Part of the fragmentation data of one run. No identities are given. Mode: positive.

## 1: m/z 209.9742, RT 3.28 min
204.9687 100
176.9738 66
187.9166 36
205.9273 34
186.9576 15
158.9633 12
193.9299 6
188.9249 4

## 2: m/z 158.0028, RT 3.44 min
125.0026 100
106.9922 56
55.9351 44
128.9508 30
97.0080 27
78.9976 21
146.9612 20
135.9453 15
153.9558 11
72.9377 8
90.9481 8
63.0028 6
88.9689 5
107.9506 5

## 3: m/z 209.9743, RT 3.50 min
204.9688 100
176.9737 63
141.0157 42
205.9273 33
187.9166 32
186.9578 16
158.9631 14
99.0445 11
179.0273 7
95.0497 5
81.0705 4
98.0604 4
71.0498 4
109.0649 4

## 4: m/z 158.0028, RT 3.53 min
125.0025 100
106.9922 58
55.9351 44
128.9508 30
97.0079 26
146.9612 20
78.9975 20
135.9453 16
153.9558 12
72.9377 9
90.9481 8
63.0027 6
88.9688 5
113.9639 4

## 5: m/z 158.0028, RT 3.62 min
125.0025 100
106.9921 55
55.9350 42
128.9507 30
97.0079 28
78.9975 20
146.9611 19
135.9453 14
153.9557 11
72.9376 8
90.9480 8
63.0027 6
88.9688 5
107.9506 5

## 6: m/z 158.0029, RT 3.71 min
125.0026 100
106.9922 58
55.9351 44
128.9508 29
97.0080 28
78.9976 22
146.9613 19
135.9453 15
153.9558 10
90.9481 8
72.9377 8
63.0028 6
88.9689 5
107.9507 5

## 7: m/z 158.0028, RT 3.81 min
125.0026 100
106.9922 57
55.9351 41
128.9508 30
97.0079 27
78.9976 20
146.9612 18
135.9453 15
153.9558 11
90.9481 8
72.9377 7
63.0028 6
88.9688 5
128.0707 5

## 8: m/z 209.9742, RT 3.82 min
204.9687 100
176.9737 60
205.9273 33
187.9166 29
186.9574 14
158.9632 13
151.1117 6
164.1070 5
193.9299 4

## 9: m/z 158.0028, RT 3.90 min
125.0026 100
106.9922 55
55.9351 41
128.9508 29
97.0079 27
78.9976 20
146.9613 18
135.9453 15
153.9558 10
90.9481 8
72.9377 7
63.0027 6
88.9689 5
113.9639 5

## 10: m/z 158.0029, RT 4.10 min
125.0026 100
106.9922 58
55.9351 40
97.0080 28
128.9508 27
78.9976 19
146.9613 17
135.9454 13
153.9558 11
90.9482 8
72.9377 7
63.0028 6
88.9689 5
128.0708 5

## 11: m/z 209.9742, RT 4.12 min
204.9688 100
176.9738 63
187.9167 28
205.9272 26
158.9632 12
186.9580 11
81.0702 5
95.0856 5
107.0858 5

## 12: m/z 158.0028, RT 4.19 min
125.0026 100
106.9922 55
55.9351 39
128.9508 28
97.0079 27
78.9976 20
146.9612 19
135.9453 13
153.9558 10
72.9377 8
90.9481 7
63.0028 6
138.0340 5
107.9506 5

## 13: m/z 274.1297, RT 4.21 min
200.0930 100
274.1295 54
201.0962 13
230.9419 6
104.0497 4
212.0924 4

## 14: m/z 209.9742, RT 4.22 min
204.9688 100
176.9737 60
205.9273 27
187.9168 25
186.9577 16
158.9626 10

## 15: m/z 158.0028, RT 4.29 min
125.0026 100
106.9922 56
55.9351 38
128.9508 28
97.0079 27
78.9976 21
146.9612 18
135.9453 12
153.9558 10
72.9377 7
90.9481 7
63.0028 7
88.9689 5
128.0707 5

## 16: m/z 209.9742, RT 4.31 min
204.9687 100
176.9737 60
205.9272 31
187.9166 28
186.9577 16
158.9628 12
107.0856 7
188.9239 5
125.0960 5
69.0704 4

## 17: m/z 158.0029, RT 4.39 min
125.0026 100
106.9922 55
55.9351 39
97.0080 27
128.9509 27
78.9976 21
146.9613 18
135.9454 13
153.9559 10
90.9481 8
72.9377 7
63.0028 6
107.9506 5
88.9689 4

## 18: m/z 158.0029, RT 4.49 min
125.0026 100
106.9922 56
55.9351 37
97.0080 27
128.9508 26
78.9976 20
146.9613 16
135.9454 13
153.9559 10
90.9481 8
72.9377 7
63.0028 5
128.0707 5
148.0184 4

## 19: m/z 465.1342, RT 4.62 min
74.0970 100
351.1407 73
185.0420 26
352.1448 15
57.0707 10

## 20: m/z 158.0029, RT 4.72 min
125.0027 100
106.9923 57
55.9351 34
97.0080 28
128.9509 25
78.9976 19
146.9613 16
135.9454 12
153.9559 9
72.9377 7
90.9482 7
63.0028 6
148.0184 5
128.0708 5

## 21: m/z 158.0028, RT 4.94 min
125.0026 100
106.9922 54
55.9351 34
97.0079 27
128.9508 24
78.9975 19
146.9612 15
135.9453 12
153.9559 9
90.9482 7
72.9377 6
63.0028 6
128.0706 5
148.0184 5

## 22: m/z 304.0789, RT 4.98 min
190.0861 100
191.0894 12
162.0547 10
135.0443 4

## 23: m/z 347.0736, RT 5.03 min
203.0702 100
74.0970 19
204.0735 14
283.1689 5
330.1731 4

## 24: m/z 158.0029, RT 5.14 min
125.0026 100
106.9922 56
55.9351 32
97.0080 28
128.9509 24
78.9976 20
146.9613 15
135.9453 11
153.9559 9
90.9481 7
72.9377 6
63.0028 6
128.0708 5
138.0341 5

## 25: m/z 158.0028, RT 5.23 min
125.0026 100
106.9922 55
55.9351 33
97.0080 27
128.9508 24
78.9976 20
146.9613 15
135.9454 11
153.9559 9
72.9377 6
90.9481 6
63.0028 6
128.0708 5
148.0185 5

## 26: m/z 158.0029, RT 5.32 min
125.0026 100
106.9923 57
55.9351 31
97.0080 26
128.9509 22
78.9976 20
146.9613 14
135.9454 10
153.9559 9
90.9482 6
72.9377 6
63.0028 6
138.0342 5
148.0184 5

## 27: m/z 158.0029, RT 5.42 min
125.0026 100
106.9922 57
55.9351 30
97.0080 27
128.9508 22
78.9976 20
146.9613 15
135.9453 11
153.9558 8
63.0028 6
90.9481 6
72.9377 6
148.0184 5
128.0706 4

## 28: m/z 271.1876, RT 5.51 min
271.1876 100
81.0701 8
107.0855 7
88.0758 7
256.2634 6
74.0967 6
69.0704 6
95.0857 6
192.9100 5
84.9602 5
109.1013 5
174.9003 5
185.1321 5
106.0868 4

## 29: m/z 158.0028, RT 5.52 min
125.0026 100
106.9922 56
55.9351 30
97.0079 26
78.9976 20
128.9508 19
146.9613 13
135.9453 10
153.9558 7
63.0027 6
72.9377 6
148.0184 5
90.9481 5
128.0706 5

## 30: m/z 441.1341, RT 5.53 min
74.0970 100
441.1341 56
57.0706 10
217.9196 9
133.0646 6
75.1001 5
327.1398 4

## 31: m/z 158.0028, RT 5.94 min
125.0025 100
106.9922 55
55.9350 27
97.0079 26
78.9975 20
128.9508 19
146.9612 12
135.9452 9
153.9558 7
63.0028 6
72.9377 6
148.0184 6
128.0705 5
138.0342 5

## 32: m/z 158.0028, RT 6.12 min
125.0026 100
106.9922 56
97.0079 26
55.9351 25
78.9976 21
128.9508 17
146.9612 12
135.9453 8
153.9559 7
63.0027 6
128.0706 5
90.9481 5
148.0182 5
72.9377 5

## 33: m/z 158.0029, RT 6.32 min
125.0025 100
106.9922 54
97.0079 27
55.9351 22
78.9976 19
128.9507 16
146.9612 11
135.9452 8
153.9557 6
63.0027 6
128.0706 5
138.0341 5
148.0184 5
72.9377 5

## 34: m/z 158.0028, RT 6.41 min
125.0025 100
106.9922 53
97.0079 27
55.9350 23
78.9975 19
128.9507 15
146.9612 10
135.9453 8
153.9558 6
63.0027 6
148.0184 6
138.0340 5
90.9482 5
128.0707 5

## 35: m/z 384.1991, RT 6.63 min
74.0970 100
225.0908 40
253.0866 34
218.8154 13
57.0705 11
209.0958 8
254.0895 7
271.1300 6
270.1130 6
226.0924 6
93.0701 5

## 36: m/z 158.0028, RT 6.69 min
125.0026 100
106.9922 55
97.0079 27
78.9975 20
55.9351 19
128.9508 14
146.9612 10
135.9453 7
63.0027 6
153.9558 6
128.0707 5
148.0184 5
138.0342 5
90.9481 4

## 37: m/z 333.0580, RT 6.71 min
219.0653 100
220.0685 18
74.0971 17
204.0415 8
105.0698 5
81.0701 5

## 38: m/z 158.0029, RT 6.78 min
125.0026 100
106.9922 56
97.0079 27
55.9351 20
78.9976 20
128.9508 15
146.9613 11
135.9454 7
63.0028 6
148.0183 6
153.9559 5
128.0706 5
138.0340 5

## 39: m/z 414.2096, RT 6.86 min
74.0970 100
220.0300 11
57.0706 11
277.1797 4
75.1002 4

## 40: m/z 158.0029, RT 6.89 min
125.0026 100
106.9922 52
97.0080 27
78.9976 20
55.9351 19
128.9509 14
146.9613 8
135.9453 7
63.0028 6
128.0706 5
148.0184 5
138.0341 5
153.9559 5
72.9377 4

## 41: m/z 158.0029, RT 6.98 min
125.0026 100
106.9922 52
97.0080 27
78.9976 21
55.9351 19
128.9508 13
146.9613 9
63.0028 6
135.9453 6
148.0185 5
128.0707 5
153.9557 5
138.0343 4
72.9377 4

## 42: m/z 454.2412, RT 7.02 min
74.0970 100
57.0706 12
396.2898 11
218.2793 10
282.2220 9
75.1005 5

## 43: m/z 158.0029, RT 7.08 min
125.0026 100
106.9922 56
97.0080 26
78.9976 21
55.9351 19
128.9509 13
146.9613 8
135.9452 6
148.0184 6
63.0028 6
153.9559 6
138.0341 5
128.0708 5

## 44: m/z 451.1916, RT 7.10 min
74.0970 100
451.1909 19
57.0706 11
221.1869 4
221.2076 4

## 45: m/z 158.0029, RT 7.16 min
125.0026 100
106.9922 56
97.0079 27
78.9976 19
55.9351 17
128.9508 12
146.9612 7
135.9453 7
63.0028 6
148.0184 5
153.9558 5
128.0707 5
138.0342 4

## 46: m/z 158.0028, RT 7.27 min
125.0026 100
106.9922 57
97.0079 27
78.9976 20
55.9351 18
128.9508 12
146.9612 8
128.0706 7
135.9452 6
63.0028 6
148.0184 6
138.0341 5
153.9559 5

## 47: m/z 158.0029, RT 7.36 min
125.0026 100
106.9923 58
97.0080 28
78.9976 20
55.9351 18
128.9509 13
146.9613 8
148.0184 6
63.0028 6
135.9453 6
128.0707 5
138.0343 4
153.9560 4

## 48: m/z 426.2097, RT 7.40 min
74.0970 100
218.1332 15
57.0706 12

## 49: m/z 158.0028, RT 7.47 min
125.0026 100
106.9922 55
97.0079 27
78.9976 20
55.9351 16
128.9508 10
146.9613 7
63.0028 6
148.0184 6
138.0341 6
135.9453 5
128.0707 5
153.9559 4

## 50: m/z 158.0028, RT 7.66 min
125.0025 100
106.9922 59
97.0079 28
78.9976 20
55.9351 17
128.9508 11
146.9611 7
63.0027 7
148.0184 6
135.9452 5
128.0707 5
138.0341 4

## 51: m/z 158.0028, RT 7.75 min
125.0025 100
106.9922 56
97.0079 26
78.9976 19
55.9350 13
128.9508 10
146.9611 6
148.0184 6
63.0027 6
135.9453 5
128.0706 5
138.0341 5

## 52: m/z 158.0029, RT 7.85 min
125.0026 100
106.9922 56
97.0079 26
78.9976 18
55.9351 13
128.9508 10
146.9613 6
148.0184 6
63.0028 6
128.0706 5
138.0341 4
135.9453 4

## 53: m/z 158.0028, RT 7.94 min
125.0026 100
106.9922 54
97.0079 27
78.9976 21
55.9351 14
128.9508 9
146.9612 6
148.0185 6
63.0028 6
128.0707 5
135.9454 5
138.0340 4

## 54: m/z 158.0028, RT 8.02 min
125.0025 100
106.9922 54
97.0079 27
78.9975 20
55.9351 13
128.9508 9
148.0184 7
63.0027 7
146.9612 6
128.0706 5
138.0340 5
135.9452 5

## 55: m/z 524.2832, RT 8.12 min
74.0970 100
218.0637 12
57.0706 10

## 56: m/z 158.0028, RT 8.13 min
125.0026 100
106.9922 56
97.0080 27
78.9976 20
55.9351 12
128.9509 8
148.0184 6
128.0706 6
63.0028 6
146.9611 5
138.0340 4

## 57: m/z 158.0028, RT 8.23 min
125.0025 100
106.9922 54
97.0079 27
78.9976 19
55.9351 11
128.9509 9
148.0185 6
63.0027 6
146.9611 6
128.0707 5
138.0341 4

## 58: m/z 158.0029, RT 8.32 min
125.0026 100
106.9922 57
97.0080 27
78.9976 20
55.9351 12
128.9509 9
148.0186 7
63.0028 6
146.9612 5
128.0707 5

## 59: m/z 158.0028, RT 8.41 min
125.0026 100
106.9922 56
97.0080 26
78.9976 20
55.9351 11
128.9508 7
63.0028 6
148.0185 6
128.0708 6
146.9612 5
138.0342 4

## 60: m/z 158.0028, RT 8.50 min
125.0026 100
106.9922 56
97.0080 26
78.9976 20
55.9351 11
128.9509 8
148.0184 7
63.0027 6
146.9612 6
128.0708 5

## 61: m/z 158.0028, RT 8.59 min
125.0025 100
106.9922 54
97.0079 27
78.9976 19
55.9351 10
128.9508 8
148.0185 6
63.0028 5
128.0706 5
138.0342 4
146.9611 4

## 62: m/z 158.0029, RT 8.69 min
125.0025 100
106.9922 54
97.0079 27
78.9975 21
55.9351 10
128.0707 6
148.0183 6
128.9507 6
63.0028 6
138.0340 5
146.9613 4

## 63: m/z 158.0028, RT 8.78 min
125.0026 100
106.9922 52
97.0079 27
78.9975 18
55.9351 8
148.0184 7
128.0706 6
63.0027 5
128.9508 5
130.0080 4

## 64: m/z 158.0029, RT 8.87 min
125.0026 100
106.9922 57
97.0079 28
78.9976 20
148.0183 8
55.9351 6
63.0028 6
128.0706 6
128.9508 4
138.0342 4

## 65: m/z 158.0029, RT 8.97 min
125.0026 100
106.9922 54
97.0079 27
78.9976 20
148.0185 7
63.0028 6
128.0707 6
55.9351 6
128.9507 4

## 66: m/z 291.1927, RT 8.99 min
291.1929 100
89.0600 9
95.0857 8
123.1170 7
81.0703 6
85.1016 6
57.0704 5
121.1016 5
109.1013 5
95.0497 5
90.9770 5
107.0859 5
85.0654 4
67.0548 4

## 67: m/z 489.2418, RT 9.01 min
74.0970 100
57.0706 14
217.9396 11
217.9648 9
90.9770 7
80.9483 5

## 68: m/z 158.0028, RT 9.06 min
125.0026 100
106.9922 55
97.0079 27
78.9976 20
148.0183 7
128.0706 7
63.0028 6
55.9351 6
130.0078 4

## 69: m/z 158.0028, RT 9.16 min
125.0026 100
106.9922 54
97.0080 28
78.9976 20
148.0184 8
128.0707 8
63.0027 6
55.9351 5

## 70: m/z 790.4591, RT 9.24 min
693.4756 100
694.4768 45
74.0969 13
219.1589 11
695.4851 11
89.0600 5
77.0511 4

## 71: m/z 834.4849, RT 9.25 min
737.5012 100
738.5051 37
74.0967 14
739.5024 9
737.3574 5
557.0518 4
269.2101 4

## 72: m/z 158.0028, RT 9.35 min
125.0026 100
106.9922 54
97.0080 25
78.9976 19
128.0707 8
148.0185 8
63.0028 6
55.9351 5
90.9771 5
130.0080 4
72.0814 4

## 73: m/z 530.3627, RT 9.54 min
335.2240 100
250.1222 94
264.1375 50
74.0970 43
530.3619 29
336.2278 29
278.1532 26
251.1256 21
306.1853 20
236.1059 15
292.1689 14
265.1416 13
57.0706 7
279.1572 7

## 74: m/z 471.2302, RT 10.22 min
64.9780 100
74.0969 36
57.0706 8

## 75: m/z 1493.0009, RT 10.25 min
1493.0048 100
1029.8033 14
1321.9149 11
1322.9160 10
1116.8368 9
656.5679 9
1030.8110 9
1117.8441 5
769.6529 5
165.8833 5
165.9948 4
1462.9791 4
831.4279 4
1323.9230 4

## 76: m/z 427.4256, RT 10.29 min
90.9771 100
74.0970 99
158.9640 51
226.9515 26
57.0706 11
330.1131 10
218.0554 7
345.1345 7
75.1001 5

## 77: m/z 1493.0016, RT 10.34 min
1493.0039 100
1321.9105 12
1029.8074 11
1322.9138 9
656.5703 9
1116.8385 8
1030.8077 7
769.6550 6
1117.8408 6
165.8834 5
831.4215 4
165.9949 4
718.3416 4
1462.9910 4

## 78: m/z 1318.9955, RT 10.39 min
1318.9961 100
1080.8738 79
1081.8782 50
783.6695 28
100.1124 19
1082.8812 17
784.6720 14
532.3846 13
854.7072 12
855.7120 7
603.5447 5
645.4651 4
533.3869 4
1083.8716 4

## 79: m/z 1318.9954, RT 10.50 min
100.1124 100
1318.9963 71
1080.8744 59
1081.8782 40
603.5459 23
783.6697 21
1082.8840 12
784.6724 11
854.7065 10
532.3867 9
459.2962 6
604.5483 5
855.7079 5
241.1904 5

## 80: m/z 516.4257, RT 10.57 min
74.0970 100
404.2063 39
57.0705 37
387.2069 26
331.1447 25
348.1439 24
292.0809 21
275.0831 17
291.0780 16
347.1405 15
405.2142 14
403.2025 14
460.2683 10
197.0359 9

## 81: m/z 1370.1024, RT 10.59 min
100.1124 100
676.5980 36
677.6011 16
101.1157 6
973.8018 6
974.8058 4

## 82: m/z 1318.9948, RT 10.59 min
100.1124 100
1318.9955 79
1080.8739 61
1081.8774 42
603.5450 23
783.6688 20
1082.8801 13
854.7070 11
784.6724 10
532.3864 9
604.5491 6
459.2950 6
855.7112 4
241.1904 4

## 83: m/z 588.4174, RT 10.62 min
74.0970 100
57.0706 16
218.8697 11
347.1376 5
75.1001 4

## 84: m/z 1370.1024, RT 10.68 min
100.1124 100
676.5983 35
677.6017 16
973.8044 6
101.1158 6
241.1906 5
974.8044 4
312.2278 4

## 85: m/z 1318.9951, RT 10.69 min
1318.9948 100
1080.8737 86
1081.8773 58
100.1124 39
783.6692 29
1082.8806 18
784.6724 14
854.7076 13
532.3855 13
603.5430 8
855.7092 7
1083.8914 4
292.1995 4
645.4706 4

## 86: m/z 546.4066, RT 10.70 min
74.0970 100
361.1922 14
57.0705 11
305.1296 6
417.2545 5
75.1002 5

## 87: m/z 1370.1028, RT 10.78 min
100.1124 100
676.5978 32
677.6013 14
973.8015 6
101.1157 6
241.1905 4
299.0615 4
285.0092 4

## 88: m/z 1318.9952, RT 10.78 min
1318.9962 100
1080.8741 75
1081.8788 50
783.6696 25
100.1124 17
1082.8773 16
854.7063 14
784.6751 13
532.3849 9
217.0276 7
603.5419 5
855.7136 5
533.3898 3
120.0930 3

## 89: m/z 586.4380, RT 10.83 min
74.0970 100
457.2864 26
401.2233 14
57.0706 13
513.3493 11
458.2897 9
345.1615 8
75.1003 5
402.2270 5
514.3536 4

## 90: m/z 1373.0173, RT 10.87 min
1373.0171 100
1015.7911 13
1016.7952 7
628.5366 6
626.3891 6
739.4713 6
741.6206 4
862.5412 4
1086.8298 4
1199.9236 4
520.3094 3
1087.8334 3
1017.7980 3
1200.9257 3

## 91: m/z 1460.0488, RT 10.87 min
1460.0502 100
1416.0231 24
1417.0245 17
769.6544 12
1086.8279 11
1418.0358 8
1087.8306 7
584.3411 6
770.6592 5
870.6994 5
1242.9027 5
1130.8563 4
1243.9133 4
641.3635 4

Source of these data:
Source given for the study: environmental samples
Mass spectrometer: Q Exactive HF
Preparation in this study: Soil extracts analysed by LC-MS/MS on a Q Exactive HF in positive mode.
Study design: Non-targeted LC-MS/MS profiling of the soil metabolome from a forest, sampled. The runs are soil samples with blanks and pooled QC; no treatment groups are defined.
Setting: forest
Material: forest soil
Method: positive mode LC-MS/MS, Q Exactive HF
Project: Tuebingen Forest Soil Meta-Metabolome
